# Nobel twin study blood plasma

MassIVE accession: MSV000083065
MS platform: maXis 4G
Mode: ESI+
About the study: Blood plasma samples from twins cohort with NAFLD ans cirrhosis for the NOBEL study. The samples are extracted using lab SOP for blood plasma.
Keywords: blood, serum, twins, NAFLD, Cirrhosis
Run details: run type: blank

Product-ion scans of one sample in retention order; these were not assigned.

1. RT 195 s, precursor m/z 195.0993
1) 107.087 = 65
2) 118.073 = 51
3) 121.101 = 72
4) 132.983 = 52
5) 133.087 = 57
6) 135.044 = 100
7) 139.061 = 49
8) 155.046 = 55
9) 177.037 = 62
10) 178.165 = 58

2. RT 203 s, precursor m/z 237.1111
1) 123.082 = 9
2) 136.108 = 11
3) 139.034 = 10
4) 146.960 = 15
5) 159.078 = 11
6) 177.087 = 38
7) 181.125 = 11
8) 194.968 = 10
9) 202.013 = 11
10) 237.112 = 100

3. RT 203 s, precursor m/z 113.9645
1) 80.946 = 9
2) 90.949 = 11
3) 108.963 = 10
4) 113.965 = 100

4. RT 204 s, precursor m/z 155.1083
1) 81.070 = 17
2) 95.047 = 14
3) 109.099 = 33
4) 113.964 = 35
5) 121.105 = 12
6) 131.972 = 11
7) 136.042 = 21
8) 137.097 = 12
9) 144.032 = 14
10) 155.107 = 100

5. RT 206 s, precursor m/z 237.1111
1) 99.082 = 10
2) 121.061 = 10
3) 161.010 = 14
4) 163.070 = 11
5) 172.988 = 12
6) 177.092 = 42
7) 178.095 = 17
8) 191.804 = 11
9) 204.132 = 11
10) 237.112 = 100

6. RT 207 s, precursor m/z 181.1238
1) 90.948 = 13
2) 97.970 = 18
3) 100.967 = 11
4) 123.080 = 100
5) 141.958 = 29
6) 148.071 = 12
7) 149.007 = 14
8) 156.139 = 23
9) 159.971 = 42
10) 168.032 = 12

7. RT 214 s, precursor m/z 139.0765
1) 79.020 = 18
2) 97.064 = 12
3) 98.096 = 11
4) 121.102 = 16
5) 124.049 = 9
6) 126.043 = 16
7) 127.010 = 5
8) 137.009 = 13
9) 139.077 = 100

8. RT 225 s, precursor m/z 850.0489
1) 159.061 = 9
2) 248.918 = 15
3) 266.924 = 8
4) 563.971 = 7
5) 614.693 = 8
6) 637.126 = 9
7) 808.000 = 100
8) 809.000 = 9
9) 809.165 = 7
10) 850.043 = 23

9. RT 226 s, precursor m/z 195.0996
1) 80.947 = 19
2) 81.034 = 15
3) 116.997 = 13
4) 135.044 = 21
5) 136.048 = 16
6) 137.100 = 13
7) 173.041 = 12
8) 173.109 = 13
9) 177.101 = 13
10) 195.097 = 100

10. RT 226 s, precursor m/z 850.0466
1) 226.914 = 9
2) 238.961 = 9
3) 245.937 = 10
4) 451.951 = 12
5) 675.973 = 27
6) 676.386 = 12
7) 676.982 = 10
8) 808.005 = 100
9) 810.014 = 10
10) 850.041 = 24

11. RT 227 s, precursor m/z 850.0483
1) 83.017 = 11
2) 150.952 = 12
3) 228.912 = 21
4) 245.938 = 13
5) 299.933 = 16
6) 412.742 = 12
7) 561.976 = 11
8) 808.001 = 100
9) 809.004 = 31
10) 850.061 = 32

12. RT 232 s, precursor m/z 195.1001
1) 81.037 = 40
2) 105.068 = 36
3) 135.052 = 72
4) 136.051 = 100
5) 138.062 = 57
6) 154.096 = 59
7) 154.999 = 39
8) 168.052 = 49
9) 173.005 = 67
10) 176.143 = 39

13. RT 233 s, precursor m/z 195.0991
1) 96.091 = 37
2) 125.966 = 38
3) 138.064 = 64
4) 147.979 = 40
5) 162.056 = 34
6) 165.065 = 45
7) 179.105 = 73
8) 181.019 = 36
9) 185.049 = 46
10) 195.098 = 100

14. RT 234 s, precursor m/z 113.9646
1) 90.947 = 20
2) 113.963 = 100

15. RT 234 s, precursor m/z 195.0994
1) 81.067 = 24
2) 81.938 = 17
3) 107.042 = 20
4) 123.961 = 26
5) 135.048 = 17
6) 138.067 = 19
7) 154.117 = 20
8) 158.994 = 24
9) 163.041 = 16
10) 195.103 = 100

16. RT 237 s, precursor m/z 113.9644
1) 113.023 = 20
2) 113.058 = 11
3) 113.964 = 100
4) 114.054 = 20
5) 114.067 = 13
6) 114.093 = 80

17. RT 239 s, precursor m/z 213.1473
1) 82.014 = 12
2) 83.087 = 9
3) 85.063 = 10
4) 105.072 = 11
5) 124.084 = 10
6) 144.000 = 12
7) 153.095 = 9
8) 193.872 = 9
9) 200.099 = 10
10) 213.147 = 100

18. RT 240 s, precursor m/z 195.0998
1) 85.027 = 27
2) 99.987 = 31
3) 114.970 = 28
4) 115.050 = 32
5) 134.967 = 28
6) 135.043 = 100
7) 152.976 = 54
8) 171.063 = 31
9) 173.020 = 28
10) 175.010 = 35

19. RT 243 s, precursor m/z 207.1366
1) 84.954 = 10
2) 114.969 = 10
3) 125.987 = 13
4) 145.105 = 9
5) 146.101 = 7
6) 149.023 = 10
7) 164.113 = 10
8) 194.033 = 14
9) 196.125 = 10
10) 207.136 = 100

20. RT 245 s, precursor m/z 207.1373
1) 79.027 = 10
2) 124.086 = 10
3) 133.102 = 7
4) 145.937 = 6
5) 147.048 = 6
6) 164.121 = 8
7) 170.015 = 8
8) 182.973 = 6
9) 183.126 = 7
10) 207.136 = 100

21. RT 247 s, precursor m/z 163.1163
1) 84.958 = 29
2) 91.054 = 60
3) 98.013 = 56
4) 105.031 = 42
5) 110.030 = 60
6) 119.050 = 63
7) 128.098 = 60
8) 145.107 = 33
9) 149.068 = 100
10) 161.072 = 49

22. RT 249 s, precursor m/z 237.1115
1) 118.052 = 8
2) 141.005 = 9
3) 166.100 = 8
4) 177.092 = 15
5) 181.963 = 8
6) 194.103 = 11
7) 195.024 = 14
8) 215.040 = 11
9) 223.030 = 12
10) 237.110 = 100

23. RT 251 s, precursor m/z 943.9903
1) 207.142 = 9
2) 389.299 = 8
3) 411.099 = 7
4) 520.860 = 7
5) 524.242 = 7
6) 593.012 = 8
7) 750.724 = 7
8) 768.858 = 13
9) 789.486 = 7
10) 944.002 = 100

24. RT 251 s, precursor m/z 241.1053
1) 93.077 = 100
2) 102.909 = 57
3) 138.906 = 79
4) 156.998 = 60
5) 182.018 = 79
6) 183.103 = 69
7) 187.031 = 67
8) 207.138 = 71
9) 209.076 = 67
10) 239.055 = 71

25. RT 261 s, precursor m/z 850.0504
1) 239.199 = 16
2) 254.956 = 12
3) 299.929 = 11
4) 317.939 = 16
5) 359.959 = 14
6) 525.590 = 10
7) 636.997 = 12
8) 808.007 = 100
9) 809.017 = 16
10) 850.059 = 14

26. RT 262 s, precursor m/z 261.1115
1) 142.963 = 9
2) 150.063 = 11
3) 158.985 = 14
4) 176.942 = 15
5) 196.961 = 12
6) 202.972 = 11
7) 205.024 = 9
8) 221.121 = 13
9) 248.899 = 10
10) 261.114 = 100

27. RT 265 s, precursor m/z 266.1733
1) 149.023 = 17
2) 162.137 = 8
3) 164.946 = 10
4) 169.072 = 11
5) 193.126 = 8
6) 211.149 = 9
7) 222.990 = 8
8) 230.106 = 13
9) 243.003 = 12
10) 266.177 = 100

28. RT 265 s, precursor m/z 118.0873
1) 79.022 = 6
2) 105.041 = 12
3) 106.042 = 11
4) 118.086 = 100

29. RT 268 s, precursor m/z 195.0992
1) 85.027 = 38
2) 121.104 = 24
3) 125.966 = 29
4) 135.044 = 73
5) 136.086 = 21
6) 154.993 = 25
7) 164.070 = 31
8) 177.974 = 20
9) 179.102 = 22
10) 195.099 = 100

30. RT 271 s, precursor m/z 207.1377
1) 82.063 = 17
2) 124.958 = 14
3) 125.988 = 22
4) 138.129 = 36
5) 165.112 = 19
6) 167.046 = 23
7) 183.150 = 23
8) 186.005 = 16
9) 186.991 = 19
10) 207.136 = 100

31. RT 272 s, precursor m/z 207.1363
1) 82.065 = 19
2) 93.072 = 15
3) 107.089 = 16
4) 138.129 = 33
5) 149.021 = 15
6) 166.136 = 16
7) 179.097 = 23
8) 183.148 = 29
9) 189.965 = 19
10) 207.135 = 100

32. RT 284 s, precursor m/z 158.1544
1) 86.060 = 9
2) 102.093 = 10
3) 115.966 = 18
4) 118.940 = 6
5) 133.969 = 9
6) 139.111 = 5
7) 139.880 = 9
8) 143.995 = 6
9) 148.984 = 7
10) 158.155 = 100

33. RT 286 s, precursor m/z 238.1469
1) 117.072 = 7
2) 135.110 = 6
3) 137.097 = 7
4) 145.015 = 6
5) 148.074 = 7
6) 157.069 = 10
7) 178.124 = 100
8) 179.124 = 9
9) 236.052 = 6
10) 238.146 = 92

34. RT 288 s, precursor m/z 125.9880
1) 84.961 = 100
2) 106.024 = 17
3) 108.066 = 5
4) 110.061 = 13
5) 124.090 = 21

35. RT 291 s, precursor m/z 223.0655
1) 109.101 = 14
2) 141.956 = 16
3) 191.005 = 30
4) 192.006 = 18
5) 192.997 = 14
6) 198.949 = 16
7) 207.033 = 27
8) 207.104 = 15
9) 209.012 = 20
10) 223.065 = 100

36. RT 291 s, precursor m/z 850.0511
1) 201.125 = 13
2) 263.964 = 13
3) 384.949 = 14
4) 489.815 = 13
5) 807.934 = 14
6) 808.009 = 100
7) 809.006 = 29
8) 811.041 = 15
9) 845.039 = 15
10) 850.058 = 43

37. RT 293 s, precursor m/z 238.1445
1) 87.042 = 3
2) 121.097 = 5
3) 136.114 = 10
4) 148.075 = 6
5) 178.125 = 65
6) 179.126 = 5
7) 210.016 = 3
8) 220.131 = 4
9) 221.019 = 3
10) 238.145 = 100

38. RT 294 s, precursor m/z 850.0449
1) 151.015 = 15
2) 156.090 = 16
3) 499.055 = 15
4) 561.289 = 15
5) 650.497 = 15
6) 753.488 = 21
7) 807.994 = 100
8) 809.006 = 39
9) 809.988 = 14
10) 850.052 = 55

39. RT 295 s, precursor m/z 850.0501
1) 217.972 = 10
2) 384.951 = 10
3) 424.817 = 10
4) 488.051 = 12
5) 561.971 = 10
6) 695.814 = 13
7) 808.004 = 100
8) 809.000 = 13
9) 844.439 = 20
10) 850.040 = 30

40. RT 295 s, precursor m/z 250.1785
1) 81.070 = 9
2) 138.007 = 10
3) 143.974 = 9
4) 149.062 = 10
5) 151.007 = 9
6) 173.132 = 11
7) 184.923 = 8
8) 202.990 = 9
9) 212.920 = 6
10) 250.180 = 100

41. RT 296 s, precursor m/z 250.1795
1) 107.087 = 9
2) 134.960 = 5
3) 163.080 = 7
4) 165.095 = 11
5) 189.002 = 7
6) 191.102 = 8
7) 214.927 = 13
8) 219.143 = 6
9) 244.861 = 5
10) 250.178 = 100

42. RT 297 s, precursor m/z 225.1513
1) 93.984 = 13
2) 124.083 = 9
3) 137.061 = 11
4) 138.962 = 11
5) 143.008 = 14
6) 166.973 = 13
7) 203.044 = 11
8) 206.975 = 11
9) 210.127 = 10
10) 225.149 = 100

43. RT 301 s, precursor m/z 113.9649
1) 90.950 = 12
2) 96.044 = 7
3) 113.964 = 100

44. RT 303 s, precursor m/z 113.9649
1) 85.056 = 9
2) 100.944 = 9
3) 107.106 = 7
4) 113.964 = 100

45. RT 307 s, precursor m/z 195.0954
1) 82.012 = 20
2) 98.984 = 25
3) 123.044 = 23
4) 136.933 = 20
5) 137.075 = 20
6) 153.089 = 30
7) 154.036 = 18
8) 172.981 = 43
9) 182.115 = 16
10) 195.095 = 100

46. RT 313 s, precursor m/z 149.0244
1) 101.969 = 3
2) 116.003 = 3
3) 119.049 = 2
4) 121.031 = 10
5) 130.010 = 2
6) 149.025 = 100

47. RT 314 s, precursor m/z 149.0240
1) 75.958 = 3
2) 80.025 = 6
3) 83.978 = 6
4) 99.947 = 5
5) 109.066 = 5
6) 121.029 = 11
7) 128.015 = 5
8) 130.011 = 7
9) 130.966 = 3
10) 149.025 = 100

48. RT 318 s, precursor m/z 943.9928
1) 84.080 = 15
2) 86.096 = 9
3) 130.110 = 9
4) 318.981 = 9
5) 370.019 = 11
6) 519.785 = 10
7) 534.798 = 9
8) 589.040 = 10
9) 923.043 = 13
10) 943.990 = 100

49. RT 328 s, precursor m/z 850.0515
1) 227.917 = 13
2) 396.238 = 13
3) 406.134 = 13
4) 472.711 = 16
5) 491.274 = 15
6) 556.038 = 13
7) 665.634 = 16
8) 715.677 = 13
9) 807.999 = 100
10) 846.621 = 15

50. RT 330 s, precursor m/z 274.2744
1) 100.075 = 3
2) 106.088 = 6
3) 196.121 = 3
4) 217.115 = 4
5) 240.975 = 4
6) 254.246 = 6
7) 255.252 = 11
8) 256.264 = 9
9) 272.261 = 4
10) 274.276 = 100

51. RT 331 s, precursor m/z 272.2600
1) 86.060 = 4
2) 88.077 = 4
3) 100.081 = 3
4) 138.996 = 3
5) 229.980 = 3
6) 254.213 = 4
7) 254.249 = 100
8) 255.252 = 15
9) 256.946 = 3
10) 272.261 = 91

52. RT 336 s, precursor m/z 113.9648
1) 86.072 = 5
2) 87.044 = 6
3) 90.948 = 13
4) 97.032 = 9
5) 108.039 = 3
6) 113.965 = 100

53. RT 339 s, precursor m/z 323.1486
1) 84.001 = 12
2) 130.888 = 10
3) 133.971 = 9
4) 149.081 = 10
5) 160.016 = 15
6) 167.139 = 17
7) 205.947 = 13
8) 222.027 = 11
9) 321.140 = 12
10) 323.148 = 100

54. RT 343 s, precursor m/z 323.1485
1) 132.093 = 6
2) 147.945 = 6
3) 207.021 = 8
4) 208.940 = 7
5) 245.880 = 6
6) 258.117 = 7
7) 260.211 = 8
8) 269.148 = 8
9) 277.041 = 6
10) 323.147 = 100

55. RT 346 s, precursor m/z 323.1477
1) 168.095 = 17
2) 211.101 = 14
3) 238.063 = 15
4) 241.072 = 11
5) 261.073 = 13
6) 261.141 = 14
7) 263.087 = 12
8) 321.178 = 11
9) 321.248 = 13
10) 323.148 = 100

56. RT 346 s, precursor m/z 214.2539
1) 125.987 = 8
2) 131.931 = 8
3) 132.891 = 6
4) 139.079 = 7
5) 149.942 = 13
6) 150.903 = 6
7) 155.149 = 6
8) 163.965 = 6
9) 167.089 = 9
10) 214.256 = 100

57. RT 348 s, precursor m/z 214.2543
1) 84.963 = 8
2) 120.979 = 10
3) 131.931 = 7
4) 143.998 = 24
5) 156.967 = 10
6) 174.931 = 8
7) 177.132 = 11
8) 178.070 = 8
9) 183.091 = 8
10) 214.255 = 100

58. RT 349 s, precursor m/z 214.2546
1) 85.070 = 11
2) 85.103 = 9
3) 100.049 = 7
4) 109.100 = 11
5) 118.994 = 10
6) 133.933 = 8
7) 143.997 = 21
8) 153.092 = 10
9) 179.109 = 8
10) 214.255 = 100

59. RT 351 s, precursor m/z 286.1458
1) 86.100 = 17
2) 112.073 = 7
3) 135.041 = 10
4) 171.046 = 16
5) 201.056 = 49
6) 202.060 = 22
7) 208.971 = 14
8) 244.893 = 7
9) 260.062 = 7
10) 286.146 = 100

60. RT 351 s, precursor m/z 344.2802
1) 85.029 = 37
2) 157.020 = 8
3) 175.044 = 9
4) 183.177 = 7
5) 230.076 = 8
6) 258.021 = 8
7) 276.976 = 8
8) 278.860 = 9
9) 325.254 = 8
10) 344.285 = 100

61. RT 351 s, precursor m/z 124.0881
1) 84.960 = 26
2) 113.964 = 10
3) 124.087 = 100

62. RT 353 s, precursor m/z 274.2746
1) 106.086 = 12
2) 117.954 = 9
3) 135.002 = 13
4) 163.106 = 14
5) 177.030 = 14
6) 186.926 = 13
7) 206.914 = 11
8) 211.991 = 13
9) 223.131 = 12
10) 274.278 = 100

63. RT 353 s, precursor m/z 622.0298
1) 80.947 = 4
2) 246.926 = 4
3) 248.980 = 4
4) 267.943 = 8
5) 331.957 = 8
6) 351.960 = 7
7) 455.984 = 7
8) 475.992 = 6
9) 540.002 = 13
10) 622.032 = 100

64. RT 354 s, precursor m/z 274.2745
1) 149.963 = 10
2) 152.946 = 8
3) 163.150 = 11
4) 174.106 = 10
5) 230.231 = 10
6) 245.044 = 14
7) 250.960 = 8
8) 256.004 = 17
9) 269.029 = 10
10) 274.277 = 100

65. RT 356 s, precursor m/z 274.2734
1) 134.994 = 16
2) 218.084 = 15
3) 228.976 = 16
4) 229.990 = 20
5) 238.954 = 15
6) 252.130 = 15
7) 253.989 = 19
8) 266.962 = 20
9) 270.034 = 17
10) 274.277 = 100

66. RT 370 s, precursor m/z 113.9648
1) 113.058 = 20
2) 113.076 = 10
3) 113.964 = 100
4) 114.094 = 19

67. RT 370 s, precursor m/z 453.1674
1) 135.082 = 9
2) 155.108 = 11
3) 194.029 = 10
4) 247.043 = 11
5) 319.045 = 11
6) 325.973 = 11
7) 348.038 = 13
8) 450.255 = 11
9) 451.315 = 13
10) 453.171 = 100

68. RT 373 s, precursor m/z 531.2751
1) 85.069 = 6
2) 118.087 = 16
3) 119.087 = 100
4) 120.091 = 9
5) 133.068 = 12
6) 264.132 = 8
7) 415.214 = 11
8) 434.187 = 10
9) 437.196 = 9
10) 531.272 = 27

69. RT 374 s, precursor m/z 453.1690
1) 213.119 = 18
2) 267.040 = 15
3) 301.041 = 16
4) 314.935 = 19
5) 337.208 = 15
6) 359.245 = 17
7) 360.816 = 18
8) 363.035 = 15
9) 451.291 = 15
10) 453.166 = 100

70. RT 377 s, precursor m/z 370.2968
1) 85.029 = 22
2) 86.033 = 12
3) 133.032 = 9
4) 149.012 = 10
5) 175.983 = 11
6) 184.073 = 9
7) 213.084 = 16
8) 268.267 = 23
9) 269.263 = 9
10) 370.297 = 100

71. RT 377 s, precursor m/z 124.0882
1) 102.949 = 8
2) 109.026 = 9
3) 113.966 = 5
4) 124.088 = 100

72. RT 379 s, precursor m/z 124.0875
1) 79.057 = 8
2) 102.966 = 9
3) 107.063 = 7
4) 124.087 = 100

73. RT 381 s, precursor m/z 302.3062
1) 106.089 = 7
2) 141.968 = 6
3) 159.115 = 6
4) 160.056 = 7
5) 170.013 = 7
6) 210.930 = 6
7) 255.050 = 6
8) 258.274 = 11
9) 285.208 = 6
10) 302.310 = 100

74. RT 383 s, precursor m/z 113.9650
1) 90.947 = 100
2) 99.007 = 39
3) 100.945 = 30
4) 113.965 = 80

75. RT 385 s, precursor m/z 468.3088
1) 86.095 = 2
2) 104.109 = 24
3) 124.999 = 7
4) 166.065 = 3
5) 184.074 = 59
6) 185.078 = 4
7) 285.241 = 3
8) 450.299 = 7
9) 451.310 = 4
10) 468.312 = 100

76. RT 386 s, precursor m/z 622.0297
1) 246.921 = 6
2) 267.946 = 5
3) 269.938 = 5
4) 281.168 = 5
5) 289.942 = 12
6) 331.949 = 5
7) 373.965 = 8
8) 540.004 = 12
9) 546.607 = 5
10) 622.027 = 100

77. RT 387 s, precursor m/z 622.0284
1) 125.993 = 5
2) 162.967 = 5
3) 245.935 = 7
4) 246.923 = 6
5) 269.937 = 6
6) 337.105 = 12
7) 351.950 = 5
8) 477.997 = 7
9) 540.012 = 11
10) 622.033 = 100

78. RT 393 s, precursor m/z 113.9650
1) 95.014 = 8
2) 113.965 = 100

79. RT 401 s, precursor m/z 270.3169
1) 80.948 = 7
2) 88.067 = 8
3) 100.077 = 7
4) 158.930 = 12
5) 164.936 = 10
6) 183.967 = 11
7) 186.904 = 10
8) 214.915 = 9
9) 221.068 = 10
10) 270.318 = 100

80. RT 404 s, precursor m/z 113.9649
1) 90.948 = 6
2) 99.011 = 15
3) 100.945 = 8
4) 105.039 = 14
5) 113.964 = 100

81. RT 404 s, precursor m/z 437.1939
1) 148.049 = 14
2) 209.158 = 17
3) 234.945 = 15
4) 259.909 = 13
5) 335.150 = 21
6) 337.215 = 18
7) 357.908 = 15
8) 361.096 = 16
9) 381.203 = 17
10) 437.197 = 100

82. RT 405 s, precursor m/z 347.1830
1) 84.959 = 12
2) 123.120 = 15
3) 137.132 = 14
4) 177.952 = 15
5) 183.905 = 11
6) 249.152 = 12
7) 316.956 = 12
8) 345.113 = 10
9) 345.157 = 11
10) 347.185 = 100

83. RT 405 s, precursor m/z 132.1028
1) 100.970 = 11
2) 109.507 = 14
3) 132.104 = 100

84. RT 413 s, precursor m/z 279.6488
1) 81.069 = 19
2) 85.099 = 20
3) 121.063 = 19
4) 133.064 = 22
5) 133.973 = 18
6) 135.923 = 19
7) 165.069 = 19
8) 240.101 = 100
9) 245.031 = 32
10) 247.965 = 25

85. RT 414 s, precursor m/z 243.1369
1) 122.104 = 4
2) 135.970 = 3
3) 164.823 = 4
4) 181.163 = 3
5) 184.955 = 4
6) 203.025 = 4
7) 225.121 = 4
8) 226.224 = 4
9) 227.942 = 4
10) 243.137 = 100

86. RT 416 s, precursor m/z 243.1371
1) 147.949 = 12
2) 155.977 = 6
3) 161.070 = 8
4) 169.046 = 7
5) 179.040 = 9
6) 183.150 = 10
7) 217.868 = 8
8) 219.129 = 8
9) 226.187 = 10
10) 243.136 = 100

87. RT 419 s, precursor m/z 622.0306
1) 246.923 = 3
2) 267.948 = 4
3) 274.927 = 4
4) 285.959 = 3
5) 290.928 = 6
6) 393.972 = 6
7) 413.971 = 4
8) 477.985 = 5
9) 540.007 = 14
10) 622.029 = 100

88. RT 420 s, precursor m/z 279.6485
1) 81.069 = 18
2) 104.108 = 41
3) 112.993 = 46
4) 118.921 = 23
5) 131.004 = 14
6) 133.068 = 27
7) 154.941 = 15
8) 184.071 = 100
9) 198.966 = 23
10) 240.101 = 29

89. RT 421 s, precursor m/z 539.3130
1) 86.098 = 8
2) 104.108 = 56
3) 125.001 = 12
4) 146.983 = 6
5) 184.074 = 100
6) 258.114 = 5
7) 337.272 = 10
8) 483.247 = 48
9) 484.255 = 6
10) 539.308 = 13

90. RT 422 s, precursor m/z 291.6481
1) 86.097 = 97
2) 131.002 = 76
3) 136.931 = 74
4) 147.084 = 89
5) 158.039 = 71
6) 181.027 = 77
7) 198.924 = 79
8) 210.968 = 100
9) 240.101 = 97
10) 254.031 = 82

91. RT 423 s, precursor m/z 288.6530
1) 85.065 = 41
2) 103.976 = 49
3) 112.994 = 46
4) 135.114 = 46
5) 179.112 = 42
6) 184.074 = 39
7) 207.031 = 39
8) 212.011 = 55
9) 221.083 = 57
10) 240.102 = 100

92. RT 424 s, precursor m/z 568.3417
1) 86.098 = 23
2) 184.077 = 100
3) 185.077 = 14
4) 269.235 = 15
5) 402.863 = 14
6) 414.867 = 14
7) 459.663 = 14
8) 533.980 = 16
9) 566.338 = 25
10) 568.344 = 70

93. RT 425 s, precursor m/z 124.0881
1) 84.963 = 15
2) 124.087 = 100

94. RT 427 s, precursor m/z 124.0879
1) 79.053 = 11
2) 98.940 = 12
3) 100.033 = 15
4) 109.946 = 11
5) 115.012 = 12
6) 116.973 = 9
7) 124.086 = 100

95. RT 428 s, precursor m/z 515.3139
1) 86.098 = 15
2) 104.110 = 20
3) 140.070 = 12
4) 146.983 = 100
5) 184.080 = 11
6) 240.100 = 11
7) 242.915 = 12
8) 313.275 = 89
9) 459.246 = 73
10) 515.309 = 44

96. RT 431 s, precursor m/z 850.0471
1) 265.014 = 11
2) 288.982 = 11
3) 299.939 = 11
4) 320.920 = 12
5) 359.951 = 15
6) 524.775 = 11
7) 546.709 = 10
8) 563.972 = 12
9) 807.998 = 100
10) 809.006 = 34

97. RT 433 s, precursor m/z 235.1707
1) 82.026 = 4
2) 149.014 = 7
3) 163.075 = 7
4) 179.107 = 24
5) 180.111 = 4
6) 193.999 = 4
7) 195.082 = 5
8) 216.991 = 6
9) 231.002 = 5
10) 235.172 = 100

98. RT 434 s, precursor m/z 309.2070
1) 80.949 = 22
2) 85.031 = 51
3) 115.041 = 45
4) 175.115 = 58
5) 199.132 = 25
6) 204.108 = 19
7) 221.120 = 100
8) 222.131 = 20
9) 253.142 = 59
10) 307.229 = 21

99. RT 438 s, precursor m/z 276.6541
1) 104.109 = 50
2) 136.930 = 81
3) 162.947 = 100
4) 166.064 = 53
5) 184.076 = 99
6) 239.239 = 68
7) 240.101 = 53
8) 242.979 = 54
9) 267.708 = 72
10) 274.023 = 64

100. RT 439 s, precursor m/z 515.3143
1) 86.098 = 11
2) 104.108 = 72
3) 146.983 = 28
4) 162.947 = 4
5) 313.274 = 21
6) 314.284 = 7
7) 459.249 = 100
8) 460.264 = 9
9) 478.322 = 4
10) 515.312 = 52
